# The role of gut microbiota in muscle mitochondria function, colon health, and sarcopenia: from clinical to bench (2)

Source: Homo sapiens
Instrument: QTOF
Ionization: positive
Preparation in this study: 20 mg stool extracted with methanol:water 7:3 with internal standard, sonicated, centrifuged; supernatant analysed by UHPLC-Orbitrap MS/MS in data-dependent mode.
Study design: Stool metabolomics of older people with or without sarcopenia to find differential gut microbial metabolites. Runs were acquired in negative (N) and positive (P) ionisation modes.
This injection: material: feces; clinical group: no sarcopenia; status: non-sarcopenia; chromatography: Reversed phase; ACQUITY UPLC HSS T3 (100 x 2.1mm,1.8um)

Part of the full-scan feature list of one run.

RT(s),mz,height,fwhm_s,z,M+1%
196,456.248,1.8e3,3,1,29
196,211.133,1.5e3,3,-,-
199,235.182,9.4e5,5,1,12
199,86.097,4.4e4,4,1,4
199,257.163,4.4e3,4,1,13
202,279.170,5.3e3,4,1,15
202,442.270,1.3e4,3,1,17
203,476.306,7.5e3,3,1,17
203,481.261,2.9e3,3,1,20
206,183.092,6.0e3,4,-,-
208,338.207,1.7e3,5,1,22
210,261.160,4.5e3,3,1,17
210,202.086,1.9e3,3,-,-
210,502.291,8.2e3,3,1,24
210,313.212,2.0e3,3,-,-
211,520.332,4.9e3,2,1,18
211,525.287,1.8e3,2,1,23
211,245.186,2.8e3,4,1,15
212,146.060,1.0e4,3,1,7
212,214.048,3.5e3,3,-,-
212,192.066,3.4e3,3,1,17
212,230.013,1.6e3,3,-,-
212,267.120,1.5e3,4,-,-
213,209.117,1.8e3,7,-,-
214,323.159,2.2e3,3,-,-
214,249.109,2.2e3,4,1,21
214,227.128,2.3e3,4,1,13
215,531.183,2.3e3,3,1,21
215,167.106,1.6e3,34,-,-
218,564.358,3.2e3,3,1,18
218,360.227,1.7e3,3,-,-
220,323.158,1.4e3,3,-,-
220,345.141,1.4e3,3,-,-
222,229.191,3.3e3,3,1,12
224,608.383,2.1e3,3,1,30
227,333.131,2.0e3,3,-,-
230,652.409,1.8e3,2,1,21
231,291.097,2.0e3,4,1,19
233,269.143,1.6e3,2,-,-
236,354.238,3.6e3,3,1,17
237,331.115,1.5e3,3,-,-
239,259.202,2.7e3,3,1,17
240,378.154,1.5e3,5,1,21
241,369.131,2.0e3,3,1,22
242,334.165,1.6e3,3,1,27
244,146.060,1.6e4,3,1,9
244,130.065,3.4e3,4,-,-
244,392.200,3.0e3,3,1,21
245,359.157,5.2e3,5,1,15
246,337.175,3.3e3,5,1,18
246,182.081,3.1e3,5,1,17
246,164.070,1.6e3,5,-,-
246,432.248,2.6e3,3,1,25
247,243.090,3.2e3,3,1,11
254,330.300,4.0e3,3,1,19
255,385.212,1.9e3,3,1,29
257,218.212,2.2e4,3,1,10
261,163.133,1.5e4,8,1,8
261,89.060,4.5e3,9,-,-
261,185.116,8.6e4,7,1,5
261,261.101,3.5e3,6,-,-
262,468.249,3.3e3,9,1,27
263,107.070,5.2e3,9,1,6
263,359.157,1.6e3,3,-,-
263,337.174,1.6e3,3,-,-
264,262.238,4.9e3,3,1,15
265,281.005,9.0e3,3,1,11
269,237.154,1.5e5,3,1,8
269,178.117,3.6e4,3,1,8
269,473.300,2.0e4,2,1,21
269,259.136,1.8e4,3,1,9
269,177.110,1.7e4,3,-,-
269,220.127,2.0e3,3,1,13
269,275.109,2.0e3,3,-,-
269,236.147,3.9e3,4,-,-
269,176.103,2.3e3,4,-,-
271,210.112,1.5e3,9,-,-
276,181.024,3.0e3,3,-,-
276,224.092,1.7e3,5,-,-
277,319.166,1.2e4,3,1,15
277,341.147,5.0e3,3,1,15
277,659.304,2.1e3,2,1,34
277,229.141,8.6e3,4,1,10
277,207.159,7.4e3,4,1,8
277,303.170,2.5e3,3,1,20
280,303.134,3.5e3,2,1,14
280,335.160,2.4e3,3,-,-
280,408.165,2.3e3,3,-,-
280,357.142,2.2e3,3,-,-
281,183.078,1.6e3,3,-,-
282,593.328,5.9e4,7,1,14
283,629.266,2.0e3,6,1,30
283,591.319,7.9e5,8,1,35
283,613.298,8.5e3,6,1,26
283,595.343,1.5e3,8,1,34
285,319.165,3.6e3,3,1,19
285,341.147,1.6e3,3,-,-
290,621.327,8.1e3,4,1,28
296,333.181,3.6e4,3,1,13
296,387.189,1.5e4,3,1,14
296,210.112,4.2e3,4,1,13
296,355.163,3.9e3,3,1,20
296,209.105,2.9e3,3,-,-
296,751.386,2.4e3,2,1,37
296,301.155,1.9e3,3,1,20
301,621.327,5.7e3,7,1,28
302,396.271,1.8e3,4,1,26
305,333.180,2.0e3,3,1,22
308,329.077,4.7e3,3,1,9
308,162.032,1.9e3,3,-,-
308,306.092,1.7e3,4,-,-
309,307.096,6.8e4,3,1,5
309,243.134,7.8e3,3,1,9
309,349.176,1.6e3,4,-,-
310,605.332,2.0e3,4,1,37
311,314.305,4.4e3,3,1,16
312,333.181,2.6e3,3,1,19
313,387.189,1.5e3,3,-,-
315,256.964,1.8e3,35,-,-
317,344.279,1.9e3,4,1,23
320,246.243,1.7e4,3,1,12
321,195.039,3.8e3,4,-,-
321,189.022,2.2e3,3,-,-
321,547.327,2.1e3,4,1,35
324,276.159,2.9e3,3,1,16
325,290.269,4.3e3,3,1,16
330,375.107,2.9e3,3,1,19
331,274.144,3.0e3,3,1,19
335,211.133,2.0e3,4,-,-
335,278.176,1.6e4,3,1,13
335,251.125,1.5e3,3,-,-
336,276.159,6.0e3,3,1,16
336,298.141,1.6e3,3,-,-
338,128.027,3.9e3,3,-,-
338,180.978,1.6e3,51,-,-
341,379.296,1.4e4,4,1,17
341,405.118,1.4e3,3,-,-
342,271.060,1.8e3,4,-,-
343,329.102,3.4e3,3,1,18
343,383.327,1.9e3,3,1,23
346,335.160,1.8e3,6,-,-
346,361.285,2.7e3,3,1,21
348,226.180,4.1e3,3,1,15
348,266.173,3.6e3,3,-,-
348,244.191,2.9e3,3,-,-
349,348.289,3.1e3,3,1,20
353,353.230,3.7e3,3,1,19
353,348.277,1.9e3,2,1,17
355,331.165,2.5e3,3,-,-
359,256.964,1.8e3,124,-,-
361,281.136,1.8e3,3,-,-
362,337.107,3.4e3,3,1,15
364,363.191,4.7e3,3,1,17
365,359.112,3.6e3,3,1,20
367,301.155,3.8e3,3,1,22
367,416.352,3.2e3,3,1,30
369,363.191,4.6e3,3,1,16
369,333.181,9.9e3,3,1,15
370,300.159,1.4e3,3,-,-
373,87.045,6.0e4,5,1,2
373,303.111,1.9e3,5,-,-
373,222.170,1.6e3,6,-,-
374,227.126,1.4e5,5,1,6
374,205.143,1.9e4,5,1,8
374,243.099,2.3e3,5,-,-
375,361.175,1.5e3,3,-,-
376,250.112,2.0e3,3,-,-
378,274.275,2.3e5,3,1,11
378,285.290,1.6e3,4,-,-
381,230.248,1.8e3,3,-,-
381,318.301,8.2e4,3,1,13
385,362.326,7.5e3,4,1,21
387,589.301,9.7e3,5,1,26
398,228.196,1.2e4,7,1,10
398,250.178,8.4e3,7,1,11
406,356.279,3.1e3,4,1,21
411,185.115,2.8e3,77,-,-
412,292.235,4.0e4,3,1,14
412,291.229,1.6e3,4,-,-
414,296.258,1.5e3,4,-,-
414,319.191,3.2e3,3,1,20
414,359.183,2.6e3,3,-,-
419,261.139,3.4e4,3,1,13
419,279.149,2.7e3,3,1,19
419,148.076,2.1e3,3,-,-
425,298.274,3.8e3,4,1,20
425,358.295,5.2e3,4,1,20
425,367.245,2.8e3,7,1,18
429,310.274,3.8e3,3,1,19
430,591.317,9.6e3,5,1,24
431,298.274,3.7e3,4,-,-
432,302.306,7.0e4,3,1,11
433,413.266,2.9e3,3,1,21
433,391.284,2.3e3,3,1,22
434,370.295,3.7e3,6,1,23
435,346.332,1.3e4,3,1,16
436,300.290,5.0e3,3,1,16
441,415.212,8.9e3,3,1,21
441,437.193,3.0e3,3,1,25
445,286.144,2.5e3,3,1,18
446,585.270,1.8e3,3,1,50
447,357.279,1.0e4,3,1,18
450,396.311,3.3e3,4,1,27
452,300.290,1.1e4,3,1,17
452,282.279,4.3e3,3,1,16
454,675.540,2.1e3,3,1,43
454,393.287,1.6e5,3,1,15
454,376.260,6.4e4,3,1,14
454,398.242,5.3e4,3,1,15
454,773.493,1.9e4,2,1,32
454,414.215,2.7e3,3,-,-
455,751.510,2.2e3,2,1,36
456,437.349,8.0e3,3,1,22
459,803.544,1.2e5,3,1,43
459,798.587,1.6e4,3,1,40
459,355.263,4.2e3,3,1,22
459,819.513,2.5e3,3,1,45
459,429.240,2.3e3,3,1,22
459,408.310,1.8e3,3,1,20
459,391.285,7.4e4,3,1,17
459,413.267,2.2e4,3,1,15
459,888.519,1.2e4,3,1,41
459,373.274,9.6e3,3,1,21
463,437.194,3.6e4,4,1,16
463,119.085,6.9e3,4,1,11
463,135.081,2.3e3,4,-,-
464,415.212,1.2e5,4,1,17
464,432.239,7.1e4,4,1,17
464,453.167,1.2e4,4,1,18
464,851.396,3.2e3,2,1,44
464,281.138,2.5e3,4,1,19
464,460.269,1.5e3,5,1,30
466,372.310,1.4e3,9,1,26
467,302.306,2.3e3,10,1,20
470,337.235,2.9e3,3,1,23
471,362.266,1.5e3,3,-,-
471,322.274,1.5e3,3,-,-
473,413.348,1.6e3,4,1,26
475,227.125,4.4e3,35,1,13
477,415.212,8.8e3,3,1,23
477,437.193,5.4e3,3,1,24
479,440.277,1.4e3,5,1,19
482,451.364,1.6e3,4,1,28
483,398.327,5.8e3,5,1,19
484,185.115,2.3e3,35,-,-
486,415.212,9.0e3,3,1,18
486,437.193,4.8e3,3,1,19
486,432.238,1.4e3,4,-,-
487,357.279,3.3e3,2,1,20
489,353.269,3.8e3,3,1,26
489,439.365,1.7e4,3,1,21
489,440.277,7.9e3,3,1,17
489,393.261,4.0e3,4,1,17
489,462.259,2.2e3,4,1,22
491,330.337,2.5e4,4,1,16
493,374.363,8.1e3,4,1,19
493,339.250,2.2e3,3,-,-
494,337.235,2.7e3,3,1,17
494,297.242,1.6e3,14,1,15
496,892.549,2.7e3,2,1,41
496,865.531,2.3e3,2,1,48
496,500.259,2.0e3,2,-,-
496,504.389,3.4e3,3,1,25
497,415.282,1.0e4,4,1,19
497,823.546,1.0e4,4,1,37
498,807.576,3.0e5,4,1,46
498,785.594,2.8e5,4,1,48
498,357.280,3.8e4,4,1,17
498,767.580,3.4e3,4,1,40
498,410.326,1.4e3,5,1,24
498,431.256,1.2e4,4,1,20
499,436.282,3.0e3,3,1,19
500,413.266,5.6e3,3,1,22
500,805.557,3.6e3,3,1,41
500,429.240,1.7e3,3,-,-
501,424.342,1.6e4,5,1,19
501,852.624,3.5e3,3,1,65
501,408.311,4.0e3,3,1,25
501,460.333,2.5e3,3,1,41
501,339.251,1.7e3,3,-,-
502,420.341,9.8e3,3,1,32
502,542.321,5.5e3,3,1,22
502,438.351,4.8e3,4,-,-
502,419.334,3.5e3,4,-,-
502,875.694,2.9e3,3,1,89
502,520.339,8.3e3,3,1,26
504,351.252,2.1e3,4,1,23
504,87.044,1.9e3,82,-,-
504,391.245,1.8e3,5,-,-
506,98.975,7.2e3,18,-,-
506,140.002,1.7e3,40,-,-
508,395.277,6.6e3,3,1,15
508,355.285,6.0e3,3,1,18
509,424.282,3.0e3,4,1,22
511,415.211,1.5e3,3,1,23
515,395.276,2.5e3,3,1,19
518,223.170,2.2e4,3,1,12
521,454.293,2.8e4,3,1,15
521,476.275,6.3e3,4,1,17
521,303.232,2.5e3,3,1,18
521,907.575,1.6e3,3,1,36
523,400.343,1.4e4,6,1,19
524,349.235,2.2e3,3,-,-
526,506.405,2.5e4,3,1,18
526,450.297,1.4e3,4,-,-
526,496.340,5.9e3,3,1,21
526,518.321,1.7e3,3,1,24
529,351.250,2.4e3,3,1,22
530,329.269,3.1e3,3,1,18
530,311.258,1.9e3,3,1,19
533,303.232,1.9e4,3,1,14
533,343.225,6.9e3,3,1,16
537,393.261,6.3e3,5,1,17
537,353.268,4.7e3,3,-,-
539,426.358,3.2e4,9,1,17
542,438.298,1.1e4,3,1,16
542,460.280,3.5e3,3,1,16
543,345.240,1.9e3,3,1,21
543,323.258,4.4e3,3,1,17
544,522.355,9.6e3,3,1,21
544,544.337,2.1e3,4,1,29
549,295.227,1.7e3,5,-,-
553,279.232,2.6e3,8,1,17
553,351.251,3.3e4,6,1,12
553,329.269,3.4e3,6,1,23
553,311.258,3.3e3,8,-,-
556,397.293,3.2e3,3,1,20
556,501.355,2.6e3,4,1,27
557,322.274,2.0e3,3,-,-
561,405.300,4.6e3,3,1,21
561,353.266,4.0e3,3,1,18
561,331.284,2.5e3,3,1,22
561,510.355,2.1e3,4,1,29
561,295.263,1.4e3,3,-,-
562,427.282,6.1e3,3,1,24
562,422.326,2.4e3,3,1,26
564,497.323,2.0e3,3,-,-
567,185.115,2.6e3,61,-,-
570,395.277,6.9e3,3,1,18
570,227.125,4.1e3,80,-,-
570,355.284,2.5e3,3,1,23
574,431.316,2.6e4,4,1,20
576,400.342,1.7e3,4,1,22
576,422.324,1.4e3,3,1,31
577,319.224,2.4e3,4,1,19
577,297.242,1.7e3,6,1,18
578,395.277,2.8e3,3,1,19
580,329.269,2.3e3,3,1,19
580,351.251,6.5e3,3,1,16
582,353.266,6.2e3,4,-,-
582,331.284,6.9e3,3,1,17
582,295.263,2.2e3,3,1,22
583,897.490,1.7e3,4,-,-
584,399.288,5.0e4,3,1,14
584,359.295,8.4e3,3,1,18
584,775.583,3.1e3,3,1,45
584,857.498,1.7e3,2,1,52
585,415.261,3.3e3,3,1,23
587,313.274,1.5e3,3,-,-
587,428.373,1.4e3,13,-,-
588,353.267,1.2e4,3,1,14
590,283.263,1.1e4,4,1,14
590,445.163,1.7e3,2,-,-
590,645.502,1.5e3,3,1,40
591,323.256,5.4e3,3,1,17
591,394.272,5.3e3,3,1,27
595,414.358,6.4e3,4,1,20
595,324.291,1.1e5,4,1,14
595,436.340,1.2e4,3,1,17
595,346.271,6.2e3,4,1,19
595,396.347,2.6e3,4,1,28
598,185.115,2.4e3,11,-,-
599,227.125,3.6e3,12,1,12
604,343.222,1.8e3,5,1,24
605,281.247,2.5e3,4,1,23
605,556.441,1.8e3,7,1,28
605,321.240,1.0e4,3,1,15
605,299.258,3.1e3,3,1,18
606,590.309,3.5e3,5,1,36
607,355.281,1.4e3,3,-,-
607,512.415,2.3e3,7,1,24
610,468.389,2.2e3,7,-,-
610,429.319,1.4e3,7,1,27
611,424.363,1.9e3,7,1,29
611,441.372,1.6e3,4,1,29
613,501.355,1.9e3,4,1,24
615,590.308,1.5e3,4,-,-
616,293.247,1.5e3,4,1,25
620,280.263,1.6e3,3,-,-
620,436.342,1.9e3,3,1,22
621,441.298,7.3e3,3,1,27
623,300.290,2.1e3,6,-,-
623,355.284,2.1e3,6,1,20
623,377.267,2.3e4,4,1,16
623,337.274,1.6e3,5,-,-
627,600.416,3.1e3,6,1,38
628,227.125,1.7e3,4,-,-
633,377.266,9.2e3,4,1,21
636,345.300,2.8e3,3,1,19
636,362.326,1.4e3,3,-,-
